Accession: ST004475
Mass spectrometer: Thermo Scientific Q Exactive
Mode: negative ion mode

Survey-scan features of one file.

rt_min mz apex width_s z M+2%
6.26 213.150 4.8e4 178 - -
6.26 434.948 3.7e4 14 - -
6.26 173.009 3.2e4 37 - -
6.27 150.921 1.8e5 14 - -
6.27 253.086 1.2e5 8 - -
6.27 154.947 8.9e4 20 - -
6.27 99.047 7.9e4 60 - -
6.27 236.971 7.2e4 23 - -
6.27 223.128 4.7e4 6 - -
6.27 98.949 4.0e4 15 - -
6.27 297.243 4.0e4 134 - -
6.27 78.919 3.7e4 59 - -
6.27 153.030 3.4e4 23 - -
6.28 92.975 1.2e5 85 - -
6.28 165.038 1.2e5 18 - -
6.28 119.976 1.0e5 13 - -
6.28 219.007 4.4e4 23 - -
6.28 108.046 3.9e4 161 - -
6.28 110.036 3.8e4 15 - -
6.28 159.887 3.5e4 12 - -
6.28 145.971 3.1e4 43 - -
6.29 202.029 6.9e4 25 - -
6.29 164.984 5.2e4 18 - -
6.29 182.922 3.9e4 6 - -
6.29 196.025 3.8e4 12 - -
6.29 117.929 3.4e4 14 - -
6.30 88.004 2.1e5 21 - -
6.30 183.005 4.1e4 36 - -
6.30 125.097 3.7e4 190 - -
6.30 83.050 3.2e4 4 - -
6.30 163.987 3.1e4 6 - -
6.31 157.994 8.3e4 25 - -
6.31 124.984 7.1e4 8 - -
6.31 158.082 4.4e4 23 - -
6.31 132.929 4.2e4 18 - -
6.31 103.025 3.7e4 20 - -
6.31 248.973 3.1e4 33 - -
6.32 174.992 2.1e5 24 - -
6.32 126.056 1.3e5 192 - -
6.32 135.971 8.6e4 19 - -
6.32 124.040 3.4e4 47 - -
6.33 160.935 1.9e5 14 - -
6.33 234.976 1.7e5 29 - -
6.33 112.041 8.1e4 56 - -
6.33 130.931 8.0e4 18 - -
6.33 116.044 5.1e4 198 - -
6.33 256.995 4.8e4 21 - -
6.33 135.030 4.7e4 17 - -
6.33 176.984 4.5e4 18 - -
6.33 216.900 3.3e4 19 - -
6.33 226.801 3.1e4 8 - -
6.34 177.077 1.4e5 14 - -
6.34 125.854 1.1e5 9 - -
6.34 220.996 7.9e4 23 - -
6.34 191.020 7.8e4 16 - -
6.34 165.040 6.9e4 15 - -
6.34 352.945 5.0e4 19 - -
6.35 123.858 1.3e5 9 - -
6.35 116.035 1.0e5 25 - -
6.35 159.939 6.3e4 15 - -
6.36 127.051 1.4e5 17 - -
6.36 314.946 1.2e5 25 - -
6.36 146.065 1.0e5 14 - -
6.36 161.082 8.3e4 12 - -
6.36 147.066 7.5e4 14 - -
6.36 147.049 4.2e4 15 - -
6.37 135.021 3.3e5 18 - -
6.37 235.973 1.2e5 25 - -
6.37 102.056 8.9e4 16 - -
6.37 115.940 4.5e4 18 - -
6.38 136.024 2.9e5 18 - -
6.38 291.145 5.1e4 30 - -
6.39 127.040 1.2e5 27 - -
6.39 105.039 1.1e5 9 - -
6.39 147.069 5.6e4 15 - -
6.39 177.040 4.5e4 14 - -
6.40 159.066 2.6e5 50 - -
6.40 201.071 1.6e5 9 - -
6.40 125.945 1.1e5 12 - -
6.40 72.993 9.0e4 18 - -
6.40 203.092 7.2e4 44 - -
6.40 133.063 7.1e4 12 - -
6.40 83.050 4.3e4 8 - -
6.40 163.040 3.3e4 41 - -
6.40 143.892 3.1e4 20 - -
6.41 99.926 1.1e5 18 - -
6.41 143.915 9.4e4 17 - -
6.41 132.966 6.3e4 13 - -
6.41 114.020 6.2e4 179 - -
6.41 213.015 5.8e4 21 - -
6.41 141.894 5.5e4 19 - -
6.41 168.028 5.3e4 12 - -
6.42 179.038 1.3e5 6 - -
6.42 102.020 6.5e4 15 - -
6.42 133.064 5.8e4 8 - -
6.42 143.046 5.7e4 12 - -
6.42 77.015 3.1e4 20 - -
6.43 215.092 1.5e5 17 - -
6.43 198.061 6.7e4 11 - -
6.43 125.061 4.1e4 31 - -
6.43 118.030 3.5e4 44 - -
6.43 169.050 3.2e4 56 - -
6.44 123.946 1.5e5 15 - -
6.44 203.023 1.4e5 29 - -
6.44 133.051 1.4e5 11 - -
6.44 175.061 1.4e5 17 - -
6.44 137.025 1.1e5 64 - -
6.44 72.009 9.9e4 27 - -
6.44 201.077 8.7e4 99 - -
6.44 231.087 8.6e4 171 - -
6.44 233.103 7.4e4 41 - -
6.44 232.975 5.7e4 25 - -
6.44 191.092 5.4e4 12 - -
6.44 104.069 5.0e4 13 - -
6.44 127.077 4.0e4 180 - -
6.44 110.025 4.0e4 43 - -
6.44 275.114 3.6e4 40 - -
6.44 335.171 3.4e4 39 - -
6.45 157.050 8.9e4 180 - -
6.45 93.035 7.4e4 189 - -
6.46 180.923 1.2e5 18 - -
6.46 124.899 5.3e4 21 - -
6.46 164.035 4.7e4 29 - -
6.46 290.023 4.6e4 15 - -
6.46 182.922 4.4e4 9 - -
6.46 94.972 4.2e4 32 - -
6.46 141.966 3.8e4 15 - -
6.47 139.897 1.6e5 21 - -
6.47 130.051 6.6e4 23 - -
6.47 142.051 3.8e4 32 - -
6.47 139.020 3.3e4 10 - -
6.48 157.872 1.8e5 7 - -
6.48 141.895 7.0e4 19 - -
6.48 163.061 3.2e4 14 - -
6.49 134.866 3.4e5 38 - -
6.49 189.013 2.5e5 18 - -
6.49 167.851 8.6e4 22 - -
6.49 157.871 8.4e4 8 - -
6.49 159.869 7.6e4 7 - -
6.49 208.020 3.4e4 22 - -
6.50 124.905 1.6e5 24 - -
6.50 152.986 7.1e4 7 - -
6.50 268.041 5.8e4 17 - -
6.50 178.815 4.5e4 58 - -
6.50 188.018 4.0e4 19 - -
6.51 221.800 3.6e5 7 - -
6.51 225.027 3.5e4 4 - -
6.51 176.817 3.4e4 64 - -
6.51 171.848 3.2e4 21 - -
6.52 212.835 3.5e5 10 - -
6.52 214.833 3.2e5 10 - -
6.52 225.796 2.0e5 6 - -
6.52 105.039 1.4e5 12 - -
6.52 123.947 1.3e5 8 - -
6.52 216.830 1.1e5 9 - -
6.52 226.801 1.1e5 14 - -
6.52 124.007 9.9e4 7 - -
6.52 125.945 9.7e4 15 - -
6.52 231.060 8.1e4 12 - -
6.52 227.794 4.2e4 8 - -
6.52 246.005 3.6e4 5 - -
6.52 432.043 3.2e4 12 - -
6.53 215.837 2.6e5 20 - -
6.53 224.803 2.2e5 19 - -
6.53 245.845 1.3e5 7 - -
6.53 201.113 7.4e4 11 - -
6.53 286.974 7.2e4 76 - -
6.53 181.014 5.3e4 10 - -
6.53 104.001 5.2e4 20 - -
6.54 217.836 1.1e5 21 - -
6.54 238.877 1.1e5 7 - -
6.54 169.849 9.5e4 27 - -
6.54 272.089 4.7e4 10 - -
6.54 104.070 4.2e4 14 - -
6.55 328.058 3.4e5 17 1 -
6.55 247.843 1.4e5 7 - -
6.55 321.087 8.3e4 15 - -
6.55 350.040 7.5e4 11 - -
6.55 83.001 5.0e4 22 - -
6.55 128.939 4.6e4 11 - -
6.55 104.002 4.4e4 12 - -
6.55 174.932 3.2e4 7 - -
6.56 236.879 1.3e5 7 - -
6.56 202.072 7.5e4 7 - -
6.56 156.912 4.3e4 10 - -
6.56 249.840 3.6e4 8 - -
6.56 229.108 3.4e4 32 - -
6.57 141.070 3.3e5 5 - -
6.57 88.988 7.4e4 11 - -
6.57 95.952 4.3e4 17 - -
6.57 137.905 4.2e4 10 - -
6.58 125.855 6.0e4 10 - -
6.58 304.061 4.7e4 10 - -
6.59 140.035 1.2e5 6 - -
6.59 105.019 4.8e4 23 - -
6.61 96.045 6.9e4 5 - -
6.61 184.025 5.5e4 6 - -
6.62 181.135 4.8e4 130 - -
6.66 187.097 2.0e5 13 - -
6.66 144.028 4.4e4 26 - -
6.66 141.000 3.4e4 18 - -
6.66 166.023 3.4e4 24 - -
6.67 141.035 3.3e4 15 - -
6.68 117.010 8.1e4 8 - -
6.68 86.025 4.3e4 18 - -
6.71 219.087 6.0e4 39 - -
6.72 348.087 6.3e4 5 - -
6.72 83.049 5.1e4 16 - -
6.73 71.013 3.0e5 7 1 9
6.73 118.014 1.2e5 5 - -
6.74 161.045 3.5e5 46 1 -
6.75 187.061 9.4e4 63 - -
6.75 173.082 8.7e4 45 - -
6.75 398.120 4.7e4 14 - -
6.77 83.001 5.4e4 37 - -
6.77 187.109 4.5e4 16 - -
6.77 182.922 3.3e4 11 - -
6.82 129.019 2.5e5 61 - -
6.82 186.104 1.7e5 196 - -
6.82 189.077 5.2e4 55 - -
6.82 125.946 3.7e4 5 - -
6.82 278.073 3.5e4 19 - -
6.82 237.084 3.3e4 13 - -
6.82 141.036 3.2e4 24 - -
6.83 256.091 1.3e5 20 - -
6.83 141.071 8.4e4 5 - -
6.84 179.038 1.4e5 32 - -
6.85 105.017 2.8e5 130 - -
6.85 187.109 5.8e4 4 - -
6.85 160.061 4.8e4 18 - -
6.86 182.922 3.3e4 7 - -
6.88 101.061 8.9e4 128 - -
6.89 404.105 4.4e4 12 - -
6.89 217.072 4.3e4 27 - -
6.90 207.081 1.0e5 7 - -
6.90 165.038 4.6e4 68 - -
6.91 273.053 1.6e5 7 - -
6.91 187.109 5.9e4 4 - -
6.92 205.072 1.1e5 51 - -
6.92 355.056 4.4e4 7 - -
6.94 148.906 1.6e5 2 - -
6.94 80.917 4.3e4 110 - -
6.95 123.947 3.9e4 6 - -
6.96 152.002 1.4e5 13 - -
6.96 88.040 8.1e4 25 - -
6.97 119.026 7.7e4 6 - -
6.97 122.976 3.9e4 15 - -
7.00 141.070 3.6e5 6 - -
7.00 119.976 1.3e5 15 - -
7.01 159.030 3.2e4 81 - -
7.03 83.049 5.2e4 15 - -
7.04 320.092 2.4e5 9 1 -
7.04 296.052 8.4e4 16 - -
7.06 131.035 3.5e5 50 1 -
7.06 347.103 2.0e5 10 1 -
7.08 144.066 1.8e5 7 - -
7.08 141.070 1.2e5 3 - -
7.08 170.046 6.3e4 7 - -
7.08 83.001 5.1e4 9 - -
7.08 143.035 4.8e4 113 - -
7.11 136.862 9.3e4 72 - -
7.11 123.947 4.7e4 2 - -
7.11 83.050 4.2e4 3 - -
7.11 125.946 3.6e4 2 - -
7.12 136.863 3.4e5 65 - -
7.12 123.858 5.9e4 11 - -
7.13 341.109 2.2e5 25 1 -
7.13 148.906 1.7e5 11 - -
7.13 138.860 5.6e4 45 - -
7.15 166.014 3.6e5 27 - -
7.15 83.049 5.1e4 9 - -
7.16 483.133 4.3e4 15 - -
7.17 116.979 8.1e4 3 - -
7.18 182.922 3.4e4 15 - -
7.19 193.035 2.3e5 13 - -
7.20 122.025 1.4e5 36 - -
7.20 99.009 1.3e5 10 - -
7.21 211.134 3.6e4 181 - -
7.24 141.071 3.6e5 5 - -
7.25 212.093 9.4e4 8 - -
7.25 148.033 3.1e4 11 - -
7.26 784.150 3.4e4 8 - -
7.27 83.050 3.4e4 6 - -
7.28 140.963 3.5e5 2 - -
7.32 141.071 3.5e5 7 - -
7.34 156.998 6.6e4 120 - -
7.35 140.963 3.6e5 9 - -
7.35 134.866 2.1e5 25 - -
7.35 177.040 6.0e4 46 - -
7.39 245.845 4.3e4 24 - -
7.39 83.001 4.1e4 6 - -
7.39 124.899 3.2e4 20 - -
7.42 236.879 4.3e4 25 - -
7.43 148.906 3.0e5 77 - -
7.43 223.798 2.2e5 19 - -
7.43 221.800 2.1e5 24 - -
7.43 182.009 7.2e4 10 - -
7.44 94.030 1.0e5 10 - -
7.44 132.965 9.6e4 9 - -
7.44 200.945 8.8e4 21 - -
7.44 148.052 7.1e4 7 - -
7.44 167.851 6.1e4 69 - -
7.44 243.010 4.6e4 194 - -
7.44 238.877 4.5e4 16 - -
7.44 247.843 4.2e4 24 - -
7.45 98.956 1.1e5 17 - -
7.45 217.836 1.0e5 84 - -
7.45 169.849 8.7e4 76 - -
7.45 288.120 7.2e4 10 - -
7.45 125.945 5.8e4 14 - -
7.45 178.963 5.3e4 17 - -
7.45 228.049 3.5e4 13 - -
7.46 141.071 3.5e5 3 - -
7.46 215.838 2.3e5 85 - -
7.46 214.833 2.0e5 45 - -
7.46 123.947 8.9e4 13 - -
7.46 282.948 3.7e4 16 - -
7.47 225.796 1.2e5 19 - -
7.48 168.028 1.1e5 11 - -
7.48 250.031 7.1e4 10 - -
7.48 216.830 5.6e4 48 - -
7.49 102.056 2.4e5 13 1 -
7.49 125.854 6.9e4 8 - -
7.49 96.929 3.5e4 15 - -
7.49 117.010 3.5e4 7 - -
7.50 212.835 2.2e5 48 - -
7.52 74.024 1.4e5 4 - -
7.52 123.858 9.2e4 8 - -
7.52 83.001 5.0e4 27 - -
7.52 196.073 4.0e4 54 - -
7.53 140.963 3.4e5 5 - -
7.54 100.031 3.4e4 13 - -
7.56 141.071 3.3e5 4 - -
7.57 133.063 2.2e5 9 - -
7.57 306.247 4.6e4 13 - -
7.58 74.024 1.5e5 4 - -
7.59 132.965 3.4e5 8 - -
7.59 305.904 5.9e4 10 - -
7.60 132.965 2.0e5 4 - -
7.60 90.028 5.3e4 25 - -
7.61 141.070 3.4e5 5 1 -
7.61 410.061 9.6e4 15 - -
7.61 304.061 8.0e4 14 - -
7.61 372.022 5.8e4 18 - -
7.62 272.089 1.4e5 12 - -
7.62 307.073 6.9e4 8 - -
7.62 279.035 5.5e4 8 - -
7.62 413.170 5.0e4 20 - -
7.62 657.124 3.9e4 7 - -
7.62 344.032 3.6e4 15 - -
7.62 613.160 3.1e4 11 - -
7.63 236.988 1.5e5 10 - -
7.63 72.993 1.2e5 13 - -
7.63 679.106 4.6e4 8 - -
7.63 635.142 4.0e4 10 - -
7.63 206.942 3.7e4 158 - -
7.63 288.066 3.6e4 11 - -
7.63 430.390 3.5e4 54 - -
7.64 71.013 2.5e5 14 1 -
7.64 350.040 1.9e5 16 1 -
7.64 321.087 1.3e5 15 - -
7.64 235.991 4.6e4 9 - -
7.65 182.988 3.5e5 197 - -
7.65 118.014 8.1e4 12 - -
7.65 353.149 4.9e4 23 - -
7.65 159.011 4.4e4 7 - -
7.65 105.960 4.0e4 142 - -
7.66 307.075 5.1e4 14 - -
7.67 432.043 7.5e4 18 - -
7.67 95.952 7.3e4 22 - -
7.67 306.041 4.4e4 12 - -
7.68 140.963 3.3e5 5 1 -
7.68 306.246 4.9e4 4 - -
7.69 141.071 3.3e5 6 - -
7.69 122.033 1.9e5 181 - -
7.69 100.004 6.1e4 51 - -
7.69 111.947 3.6e4 28 - -
7.70 299.202 3.1e4 130 - -
7.71 410.563 5.9e4 11 2 -
7.72 179.038 1.5e5 47 - -
7.72 79.957 1.1e5 35 - -
7.72 284.267 5.5e4 111 - -
7.73 123.946 8.4e4 17 - -
7.73 125.945 6.2e4 19 - -
7.73 346.056 4.8e4 15 - -
7.75 132.966 1.9e5 6 - -
7.81 267.066 3.8e4 8 - -
7.82 140.963 3.3e5 8 - -
7.83 123.858 7.2e4 7 - -
7.85 123.858 7.9e4 25 - -
7.85 125.855 6.0e4 34 - -
7.86 223.798 1.7e5 34 - -
7.86 606.074 1.6e5 14 1 -
7.86 179.038 1.3e5 4 - -
7.86 123.947 7.2e4 27 - -
7.86 125.945 5.5e4 6 - -
7.86 245.845 3.9e4 41 - -
7.87 141.071 3.0e5 4 - -
7.87 225.796 9.9e4 33 - -
7.88 302.533 7.2e4 15 2 -
